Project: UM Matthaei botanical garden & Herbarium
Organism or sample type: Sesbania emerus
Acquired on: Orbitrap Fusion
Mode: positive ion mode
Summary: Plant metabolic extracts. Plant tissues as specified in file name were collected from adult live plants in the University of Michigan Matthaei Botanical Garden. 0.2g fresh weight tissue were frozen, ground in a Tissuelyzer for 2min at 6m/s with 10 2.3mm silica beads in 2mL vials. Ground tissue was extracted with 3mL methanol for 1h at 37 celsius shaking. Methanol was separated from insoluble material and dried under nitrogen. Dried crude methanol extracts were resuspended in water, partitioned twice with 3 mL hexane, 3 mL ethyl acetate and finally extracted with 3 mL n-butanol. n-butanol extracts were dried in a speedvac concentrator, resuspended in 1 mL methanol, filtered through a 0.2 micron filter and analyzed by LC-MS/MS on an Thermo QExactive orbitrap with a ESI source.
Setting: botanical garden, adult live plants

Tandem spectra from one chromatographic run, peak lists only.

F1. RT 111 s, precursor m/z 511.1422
82.9192 (8), 190.1083 (9), 256.9726 (18), 274.9838 (8), 316.9939 (18), 335.0047 (13), 336.1196 (15), 336.1587 (21), 428.7937 (8), 511.1420 (100)

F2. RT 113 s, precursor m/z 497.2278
104.1073 (61), 314.1708 (100), 417.2705 (10), 497.2285 (5)

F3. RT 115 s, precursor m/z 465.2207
118.0861 (4), 193.9229 (3), 303.0497 (20), 303.8722 (4), 314.1706 (100), 319.0448 (20), 336.0883 (5), 336.1265 (8), 440.1126 (4)

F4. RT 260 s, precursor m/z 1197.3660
85.0290 (3), 147.0440 (10), 213.0913 (5), 243.0494 (4), 287.0548 (100), 433.1128 (24)

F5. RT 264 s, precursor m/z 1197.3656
85.0289 (4), 147.0440 (19), 287.0547 (100), 433.1126 (26)

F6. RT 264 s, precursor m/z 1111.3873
85.0289 (6), 129.0548 (3), 161.0962 (7), 165.0909 (10), 207.1009 (10), 225.1122 (3), 287.0548 (100), 433.1129 (34)

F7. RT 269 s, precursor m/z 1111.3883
85.0288 (7), 129.0546 (4), 161.0960 (6), 165.0910 (11), 207.1012 (9), 225.1114 (5), 287.0547 (100), 387.1632 (3), 433.1122 (22)

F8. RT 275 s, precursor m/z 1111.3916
85.0290 (4), 161.0964 (6), 165.0910 (12), 177.0548 (3), 207.1017 (11), 225.1117 (6), 287.0548 (100), 303.0498 (4), 433.1127 (31)

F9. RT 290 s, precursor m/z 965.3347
85.0289 (5), 161.0959 (7), 165.0910 (12), 207.1012 (11), 225.1125 (5), 287.0548 (100)

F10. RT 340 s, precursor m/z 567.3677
95.0859 (68), 135.1169 (79), 175.1479 (78), 177.1638 (95), 187.1485 (77), 189.1633 (88), 201.1640 (54), 213.1642 (62), 215.1797 (100), 391.3356 (60)

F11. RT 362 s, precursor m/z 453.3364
175.1486 (20), 177.1635 (20), 187.1485 (28), 189.1639 (39), 201.1634 (30), 203.1793 (40), 205.1587 (22), 407.3312 (92), 435.3267 (47), 453.3402 (100)

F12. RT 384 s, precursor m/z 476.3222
60.0452 (17), 206.1024 (4), 224.1131 (7), 278.2460 (3), 296.2589 (5), 304.2636 (100), 314.2686 (50), 476.3241 (32)

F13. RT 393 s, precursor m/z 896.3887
74.0607 (4), 261.0366 (6), 280.2628 (12), 298.2740 (100), 316.2849 (5), 558.3037 (16), 734.3355 (16)

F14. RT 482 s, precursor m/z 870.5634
519.2388 (8), 520.2466 (6), 531.2390 (10), 532.2435 (3), 533.2540 (5), 548.2770 (4), 591.2598 (16), 592.2650 (32), 593.2744 (6), 870.5623 (100)

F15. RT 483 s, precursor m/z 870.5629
519.2387 (8), 520.2459 (6), 531.2388 (10), 532.2438 (3), 533.2541 (5), 548.2774 (4), 591.2598 (17), 592.2649 (34), 593.2750 (6), 870.5622 (100)

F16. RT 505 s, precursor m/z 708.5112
439.2035 (14), 495.2657 (94), 551.3287 (100), 607.3909 (91), 663.4536 (62), 708.5150 (4)

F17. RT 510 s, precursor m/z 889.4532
313.2747 (10), 314.9563 (5), 335.1663 (100), 337.2730 (6), 353.1774 (6), 376.1927 (5), 471.1593 (50), 575.5034 (27), 647.4326 (7), 727.3997 (7)

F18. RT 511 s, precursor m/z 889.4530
313.2738 (11), 314.9571 (7), 335.1667 (100), 337.2727 (7), 353.1773 (5), 376.1916 (8), 465.1686 (6), 471.1587 (41), 575.5004 (18), 727.3967 (8)

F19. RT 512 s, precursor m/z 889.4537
313.2743 (8), 335.1666 (100), 376.1939 (10), 465.1730 (6), 471.1595 (48), 489.1705 (7), 575.5036 (20), 609.2123 (8), 647.4307 (8), 727.3970 (6)

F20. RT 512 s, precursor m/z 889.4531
335.1667 (100), 336.2576 (9), 336.2971 (20), 353.1785 (8), 376.1913 (8), 465.1695 (12), 471.1599 (46), 575.5022 (15), 727.4047 (9), 746.2094 (12)
